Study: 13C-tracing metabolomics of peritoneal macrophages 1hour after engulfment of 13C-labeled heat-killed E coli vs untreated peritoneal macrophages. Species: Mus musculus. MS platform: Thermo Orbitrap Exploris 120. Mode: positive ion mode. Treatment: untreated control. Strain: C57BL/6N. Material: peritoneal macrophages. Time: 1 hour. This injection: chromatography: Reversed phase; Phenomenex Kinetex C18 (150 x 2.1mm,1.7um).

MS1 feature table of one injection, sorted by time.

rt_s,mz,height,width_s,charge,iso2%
33,72.009,2.0e5,2,-,-
33,271.916,1.9e5,2,-,-
33,211.984,1.2e5,2,-,-
33,95.523,6.2e4,2,-,-
33,203.223,5.8e4,4,-,-
33,111.039,1.2e6,1,-,-
33,79.520,5.7e5,2,-,-
33,74.531,5.0e5,2,-,-
33,104.542,4.5e5,2,-,-
33,74.032,4.1e5,2,-,-
33,94.547,3.9e5,2,-,-
33,71.529,2.9e5,2,-,-
33,307.653,2.9e5,2,2,-
33,111.043,2.5e5,2,-,-
33,280.993,2.4e5,2,-,-
33,184.028,2.2e5,2,-,-
33,94.521,2.1e5,2,-,-
33,141.051,2.0e5,2,-,-
33,100.029,1.8e5,2,-,-
33,119.547,1.7e5,2,-,-
33,92.024,1.5e5,2,-,-
33,200.766,1.2e5,3,-,-
33,127.003,1.2e5,2,-,-
33,323.932,1.1e5,1,-,-
33,80.016,1.0e5,1,-,-
33,237.908,1.0e5,2,-,-
33,108.039,1.0e5,1,-,-
33,79.516,9.7e4,1,-,-
33,101.618,9.4e4,2,-,-
33,96.553,8.8e4,2,-,-
33,143.002,8.8e4,2,-,-
33,85.516,8.6e4,1,-,-
33,195.968,7.8e4,1,-,-
33,325.965,7.5e4,1,-,-
33,95.546,7.5e4,2,-,-
33,92.040,7.3e4,2,-,-
33,88.521,7.2e4,1,-,-
33,138.511,7.1e4,2,-,-
33,262.120,7.0e4,2,-,-
33,316.914,6.6e4,2,-,-
